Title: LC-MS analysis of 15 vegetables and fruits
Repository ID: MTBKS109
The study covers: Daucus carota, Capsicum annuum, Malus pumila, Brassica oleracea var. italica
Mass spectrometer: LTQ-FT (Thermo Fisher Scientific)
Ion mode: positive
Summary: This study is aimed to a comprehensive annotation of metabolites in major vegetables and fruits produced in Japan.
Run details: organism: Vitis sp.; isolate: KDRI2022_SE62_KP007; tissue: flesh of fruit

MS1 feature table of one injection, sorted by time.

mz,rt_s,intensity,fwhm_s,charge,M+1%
747.089,5001,2.0e4,118,-,-
643.581,5001,6.6e3,111,-,-
327.212,5001,3.3e3,20,-,-
376.287,5005,2.1e4,540,-,-
750.985,5005,7.5e3,28,-,-
673.647,5005,7.2e3,133,-,-
653.528,5005,6.4e3,54,-,-
675.324,5005,6.1e3,39,-,-
785.581,5012,8.6e3,47,-,-
266.233,5012,6.4e3,40,-,-
613.693,5025,9.7e3,82,-,-
207.159,5025,8.3e3,70,-,-
611.950,5028,6.1e3,58,-,-
377.288,5028,5.0e3,48,-,-
785.589,5032,8.0e3,56,-,-
666.610,5037,7.1e3,22,-,-
325.212,5041,5.9e3,36,-,-
967.418,5045,1.2e4,153,-,-
616.850,5045,7.0e3,29,-,-
750.986,5045,6.8e3,33,-,-
295.227,5045,5.2e3,86,-,-
281.247,5050,7.5e3,83,-,-
785.600,5061,9.9e3,28,-,-
670.707,5061,7.4e3,53,-,-
612.646,5065,1.9e4,378,-,-
346.259,5065,5.3e3,62,-,-
610.564,5068,1.0e4,112,-,-
373.241,5068,4.8e3,37,-,-
522.284,5074,1.5e4,27,-,-
480.306,5074,1.3e4,26,-,-
784.583,5078,1.7e4,113,-,-
357.243,5078,7.6e3,26,-,-
616.852,5078,6.0e3,33,-,-
747.086,5080,1.9e4,60,-,-
436.254,5080,4.3e3,51,-,-
195.087,5080,3.4e3,20,-,-
454.275,5080,3.2e3,28,-,-
748.642,5094,1.7e4,215,-,-
751.774,5094,9.0e3,109,-,-
285.224,5094,6.7e3,64,-,-
355.230,5094,4.7e3,18,-,-
639.553,5097,1.2e4,100,-,-
313.238,5103,5.2e3,15,-,-
643.584,5106,9.6e3,87,1,63
394.899,5106,8.2e3,29,-,-
962.245,5109,1.6e4,93,-,-
666.606,5109,8.2e3,60,-,-
839.170,5112,7.8e3,19,-,-
239.212,5112,6.4e3,83,-,-
750.205,5115,2.0e4,34,-,-
615.792,5115,1.1e4,193,-,-
323.240,5115,9.8e3,106,-,-
344.268,5115,6.2e3,113,-,-
674.483,5119,1.4e4,88,-,-
372.274,5119,1.3e4,45,-,-
846.063,5119,9.8e3,44,-,-
643.591,5122,1.1e4,29,-,-
279.159,5125,7.8e3,16,-,-
653.532,5132,1.2e4,121,-,-
420.259,5132,4.4e3,26,-,-
614.260,5134,1.7e4,35,-,-
644.586,5151,5.9e3,24,-,-
676.596,5154,8.6e3,357,-,-
239.211,5154,6.1e3,77,-,-
380.228,5154,5.4e3,18,-,-
750.205,5157,1.9e4,79,-,-
480.308,5157,1.4e4,32,-,-
964.824,5160,1.7e4,238,-,-
839.168,5160,6.7e3,27,-,-
295.226,5160,5.7e3,12,-,-
643.584,5165,1.1e4,81,-,-
513.279,5165,4.2e3,27,-,-
373.240,5168,7.8e3,93,-,-
1120.615,5172,9.3e3,37,-,-
640.564,5172,6.9e3,105,-,-
670.707,5175,7.7e3,21,-,-
672.381,5175,4.9e3,26,-,-
392.226,5178,4.9e3,15,-,-
313.238,5180,5.5e3,74,-,-
843.098,5183,1.7e4,54,-,-
748.642,5183,1.6e4,74,-,-
266.232,5187,4.9e3,54,-,-
325.212,5187,4.7e3,23,-,-
344.268,5190,6.0e3,86,-,-
675.325,5193,6.5e3,61,-,-
382.245,5196,3.7e3,12,-,-
397.220,5199,6.0e3,30,-,-
841.120,5202,7.7e3,43,-,-
667.614,5202,7.3e3,15,-,-
255.232,5202,6.3e3,35,-,-
466.267,5202,5.6e3,69,-,-
547.399,5206,8.5e3,18,-,-
512.277,5206,7.3e3,43,-,-
357.244,5206,6.2e3,74,-,-
959.680,5208,1.3e4,98,-,-
611.600,5208,6.9e3,23,-,-
273.242,5208,6.2e3,20,-,-
563.831,5208,6.0e3,19,-,-
839.165,5214,7.3e3,31,-,-
414.232,5214,3.3e3,15,-,-
394.899,5217,7.9e3,44,-,-
1124.102,5217,7.6e3,43,-,-
561.192,5233,7.3e3,28,-,-
1120.604,5245,9.9e3,54,-,-
962.243,5248,1.5e4,62,-,-
785.585,5248,1.2e4,172,-,-
426.237,5248,5.2e3,23,-,-
675.331,5253,6.8e3,35,-,-
466.263,5253,6.0e3,40,-,-
644.598,5256,6.3e3,44,-,-
436.252,5259,6.3e3,31,-,-
784.429,5259,5.8e3,17,-,-
336.202,5259,3.9e3,29,-,-
204.086,5266,1.4e4,383,-,-
785.596,5266,1.1e4,43,-,-
749.425,5266,5.5e3,32,-,-
410.239,5266,5.0e3,44,-,-
354.931,5266,4.8e3,47,-,-
279.232,5270,7.4e3,46,-,-
344.315,5270,5.0e3,17,-,-
399.123,5274,5.5e3,33,-,-
454.268,5277,5.5e3,78,-,-
654.529,5277,5.2e3,57,-,-
524.308,5277,4.5e3,32,-,-
640.557,5280,9.1e3,119,-,-
562.951,5283,9.3e3,60,-,-
561.197,5283,6.4e3,15,-,-
644.588,5294,7.3e3,44,-,-
299.240,5297,7.4e3,35,-,-
450.266,5297,6.4e3,11,-,-
748.642,5303,1.7e4,53,-,-
327.078,5303,1.2e4,8,-,-
612.646,5305,1.7e4,74,-,-
410.235,5305,4.0e3,14,-,-
654.542,5308,5.2e3,17,-,-
512.277,5311,6.5e3,33,-,-
959.669,5314,1.3e4,24,-,-
670.711,5314,1.0e4,67,-,-
615.790,5317,1.4e4,240,-,-
967.418,5317,1.2e4,20,-,-
475.297,5317,8.3e3,66,-,-
671.547,5317,6.5e3,46,-,-
614.044,5317,4.9e3,29,-,-
436.253,5320,5.0e3,50,-,-
376.234,5323,3.9e3,20,-,-
297.242,5326,2.0e4,414,-,-
414.233,5326,4.6e3,58,-,-
524.303,5329,7.6e3,68,-,-
1124.105,5329,7.4e3,18,-,-
468.276,5329,5.3e3,24,-,-
494.295,5331,4.8e3,57,-,-
654.539,5337,6.7e3,50,-,-
675.325,5340,6.4e3,26,-,-
654.529,5340,5.8e3,33,-,-
664.468,5344,1.0e4,18,-,-
750.986,5344,7.5e3,36,-,-
298.245,5344,4.1e3,25,-,-
323.244,5344,3.9e3,27,-,-
614.289,5346,1.7e4,27,-,-
357.245,5346,5.7e3,58,-,-
750.204,5352,1.9e4,39,-,-
751.775,5352,8.8e3,44,-,-
271.226,5352,8.6e3,31,-,-
410.239,5352,8.3e3,60,-,-
510.290,5352,5.4e3,31,-,-
354.935,5355,5.6e3,53,-,-
470.264,5355,5.0e3,18,-,-
266.234,5355,4.1e3,38,-,-
964.825,5361,1.7e4,71,-,-
620.438,5361,1.3e4,19,-,-
676.597,5361,7.7e3,65,-,-
1122.358,5361,7.7e3,32,-,-
1124.114,5361,7.5e3,28,-,-
466.266,5361,5.5e3,21,-,-
344.268,5366,6.3e3,77,-,-
354.322,5366,3.7e3,19,-,-
512.275,5370,7.2e3,82,-,-
372.275,5370,5.8e3,27,-,-
475.295,5370,5.1e3,20,-,-
239.212,5374,4.9e3,46,-,-
494.295,5378,5.4e3,33,-,-
962.242,5382,1.7e4,142,-,-
654.529,5385,5.6e3,33,-,-
959.668,5388,1.3e4,19,-,-
576.410,5388,1.1e4,21,-,-
311.223,5388,5.9e3,42,-,-
804.489,5391,1.0e4,37,-,-
759.572,5395,1.7e4,680,-,-
749.418,5395,6.8e3,23,-,-
329.288,5399,1.3e4,639,-,-
839.158,5399,7.9e3,97,-,-
484.275,5399,6.6e3,56,-,-
518.328,5399,6.4e3,29,-,-
532.382,5407,7.4e3,17,-,-
641.577,5407,5.4e3,39,-,-
674.483,5414,1.7e4,340,-,-
610.566,5414,1.1e4,141,-,-
354.319,5414,6.3e3,64,-,-
614.305,5417,2.0e4,33,-,-
785.588,5417,1.9e4,526,-,-
454.267,5417,6.9e3,91,-,-
750.987,5420,8.7e3,37,-,-
1122.349,5420,8.2e3,33,-,-
492.293,5420,3.7e3,21,-,-
716.447,5424,9.1e3,20,-,-
508.304,5424,4.6e3,29,-,-
654.532,5437,6.1e3,19,-,-
239.213,5437,5.3e3,53,-,-
299.258,5440,6.9e3,41,-,-
747.867,5440,5.3e3,31,-,-
480.279,5440,4.7e3,31,-,-
311.221,5448,4.2e3,26,-,-
266.234,5448,3.1e3,46,-,-
281.247,5451,7.9e3,114,-,-
674.891,5451,5.5e3,26,-,-
459.356,5455,1.2e4,18,-,-
644.588,5455,1.0e4,84,-,-
524.304,5459,7.1e3,65,-,-
839.163,5463,9.7e3,88,-,-
295.226,5463,5.6e3,38,-,-
277.180,5466,1.2e4,17,-,-
589.463,5469,1.1e4,13,-,-
967.411,5480,1.1e4,23,-,-
373.240,5480,5.0e3,35,-,-
454.265,5486,6.6e3,54,-,-
392.229,5486,4.9e3,79,-,-
358.277,5488,9.0e3,23,-,-
376.288,5494,1.6e4,22,-,-
207.159,5494,6.6e3,68,-,-
524.305,5497,6.2e3,85,-,-
655.549,5501,6.4e3,66,-,-
466.268,5501,6.3e3,39,-,-
450.266,5501,5.9e3,52,-,-
325.213,5501,4.9e3,44,-,-
748.640,5505,1.7e4,31,-,-
562.952,5505,7.8e3,25,-,-
494.289,5505,4.6e3,57,-,-
653.530,5509,1.8e4,128,-,-
342.254,5515,6.4e3,62,-,-
615.793,5518,1.1e4,58,-,-
323.239,5518,4.9e3,29,-,-
398.236,5518,3.9e3,37,-,-
410.239,5523,7.1e3,71,-,-
344.269,5523,5.4e3,49,-,-
843.098,5526,1.8e4,82,-,-
484.276,5526,6.9e3,40,-,-
550.290,5528,8.4e3,32,-,-
436.252,5528,6.0e3,18,-,-
612.646,5532,2.0e4,145,-,-
536.265,5535,1.5e4,23,-,-
962.246,5535,1.5e4,45,-,-
668.606,5535,7.4e3,66,-,-
505.224,5538,1.5e4,20,-,-
751.772,5538,8.8e3,32,-,-
354.319,5538,5.5e3,75,-,-
613.690,5541,1.3e4,261,-,-
959.679,5541,1.1e4,28,-,-
1120.609,5541,1.0e4,61,-,-
313.237,5541,4.9e3,66,-,-
750.203,5543,2.2e4,158,-,-
562.071,5543,7.3e3,36,-,-
748.644,5546,1.7e4,46,-,-
346.284,5546,9.3e3,146,-,-
466.264,5546,6.8e3,66,-,-
468.283,5548,8.3e3,11,-,-
610.567,5555,1.6e4,98,-,-
964.825,5557,1.6e4,150,-,-
540.305,5563,4.7e3,29,-,-
641.568,5565,1.0e4,60,-,-
323.238,5568,3.5e3,19,-,-
671.964,5570,1.8e4,480,-,-
508.310,5570,6.5e3,41,-,-
207.159,5572,4.8e3,29,-,-
420.263,5575,5.2e3,32,-,-
645.590,5578,4.3e3,15,-,-
470.260,5581,6.7e3,23,-,-
613.690,5584,1.2e4,45,-,-
562.950,5586,8.1e3,40,-,-
239.212,5588,6.0e3,32,-,-
504.317,5591,7.0e3,51,-,-
354.318,5591,4.7e3,28,-,-
436.254,5593,6.1e3,79,-,-
951.835,5595,6.5e3,15,-,-
1122.364,5598,8.9e3,25,-,-
646.376,5598,8.3e3,17,-,-
466.269,5598,7.4e3,24,-,-
967.424,5600,1.3e4,61,-,-
452.253,5600,5.7e3,24,-,-
279.232,5603,6.3e3,66,-,-
484.277,5606,8.9e3,77,-,-
487.299,5606,7.9e3,100,-,-
522.295,5606,6.9e3,45,-,-
470.267,5606,6.5e3,50,-,-
674.481,5613,1.3e4,65,-,-
637.533,5613,6.8e3,19,-,-
408.223,5613,6.0e3,53,-,-
748.642,5615,1.6e4,30,-,-
751.779,5615,9.1e3,52,-,-
964.825,5617,1.6e4,104,-,-
612.646,5620,2.0e4,41,-,-
466.262,5620,7.3e3,28,-,-
450.271,5620,5.1e3,31,-,-
614.284,5623,2.0e4,31,-,-
368.425,5623,8.3e3,24,-,-
482.268,5623,5.3e3,18,-,-
271.188,5625,8.1e3,132,-,-
454.267,5625,6.2e3,63,-,-
426.286,5625,4.1e3,17,-,-
641.565,5631,9.1e3,51,-,-
766.529,5631,6.4e3,16,-,-
494.292,5631,5.6e3,32,-,-
414.236,5631,4.6e3,41,-,-
839.162,5634,9.6e3,16,-,-
522.298,5636,4.4e3,30,-,-
300.287,5636,4.3e3,46,-,-
512.274,5644,7.2e3,43,-,-
239.212,5644,5.7e3,75,-,-
632.150,5647,1.1e4,13,-,-
668.614,5647,7.2e3,19,-,-
414.230,5647,5.2e3,24,-,-
524.305,5650,5.7e3,21,-,-
436.256,5650,4.9e3,27,-,-
354.934,5650,3.0e3,22,-,-
967.418,5652,1.3e4,30,-,-
279.159,5652,1.0e4,29,-,-
466.268,5652,7.0e3,15,-,-
392.226,5652,5.4e3,35,-,-
396.226,5652,4.3e3,27,-,-
190.050,5655,1.3e4,34,-,-
313.237,5655,5.2e3,13,-,-
254.089,5657,8.3e3,76,-,-
671.548,5657,8.0e3,17,-,-
612.646,5661,2.2e4,87,-,-
703.222,5661,8.2e3,19,-,-
422.237,5661,5.0e3,19,-,-
847.065,5663,9.2e3,53,-,-
839.166,5663,8.5e3,42,-,-
484.271,5666,6.2e3,23,-,-
962.250,5668,1.3e4,29,-,-
641.572,5668,9.8e3,29,-,-
540.298,5668,8.0e3,24,-,-
524.309,5668,6.6e3,17,-,-
558.307,5668,5.8e3,15,-,-
408.225,5668,5.4e3,17,-,-
674.483,5673,1.3e4,78,-,-
759.576,5676,1.3e4,68,-,-
454.265,5676,7.4e3,86,-,-
279.233,5676,4.1e3,14,-,-
653.613,5678,5.1e3,20,-,-
613.691,5680,1.3e4,31,-,-
426.286,5680,4.8e3,17,-,-
843.096,5683,2.0e4,60,-,-
542.316,5683,5.8e3,25,-,-
450.266,5683,4.1e3,19,-,-
634.452,5686,9.6e3,31,-,-
492.278,5686,6.8e3,32,-,-
494.294,5688,5.1e3,29,-,-
670.720,5692,7.2e3,14,-,-
484.275,5692,6.1e3,20,-,-
468.285,5692,6.0e3,32,-,-
520.307,5692,5.7e3,14,-,-
482.269,5696,6.2e3,22,-,-
510.287,5696,5.8e3,28,-,-
436.260,5696,4.8e3,20,-,-
376.230,5696,4.1e3,15,-,-
703.211,5698,1.1e4,46,-,-
466.267,5698,9.1e3,18,-,-
959.684,5702,1.3e4,42,-,-
615.791,5702,1.2e4,188,-,-
747.089,5704,2.2e4,506,-,-
702.214,5704,1.5e4,62,1,55
1120.617,5704,1.1e4,44,-,-
426.234,5704,8.5e3,58,-,-
962.248,5706,1.7e4,47,-,-
484.277,5706,1.1e4,22,-,-
392.229,5706,5.9e3,65,-,-
428.338,5706,5.8e3,105,-,-
281.248,5714,5.9e3,75,-,-
558.315,5717,6.7e3,38,-,-
408.224,5720,6.7e3,35,-,-
283.263,5722,1.6e4,50,-,-
645.583,5722,6.8e3,49,-,-
602.343,5722,5.4e3,13,-,-
426.295,5722,5.1e3,14,-,-
847.063,5725,9.4e3,43,-,-
510.294,5725,5.7e3,21,-,-
959.688,5727,1.5e4,11,-,-
301.273,5727,7.0e3,15,-,-
528.302,5727,6.7e3,40,-,-
654.517,5727,5.5e3,20,-,-
614.286,5729,2.0e4,14,-,-
613.691,5729,1.4e4,67,-,-
329.289,5729,1.1e4,84,-,-
368.579,5729,8.4e3,16,-,-
325.255,5729,3.6e3,9,-,-
396.223,5731,5.9e3,16,-,-
653.609,5731,5.7e3,19,-,-
964.818,5733,1.8e4,58,-,-
1120.609,5733,9.9e3,14,-,-
751.773,5733,7.9e3,17,-,-
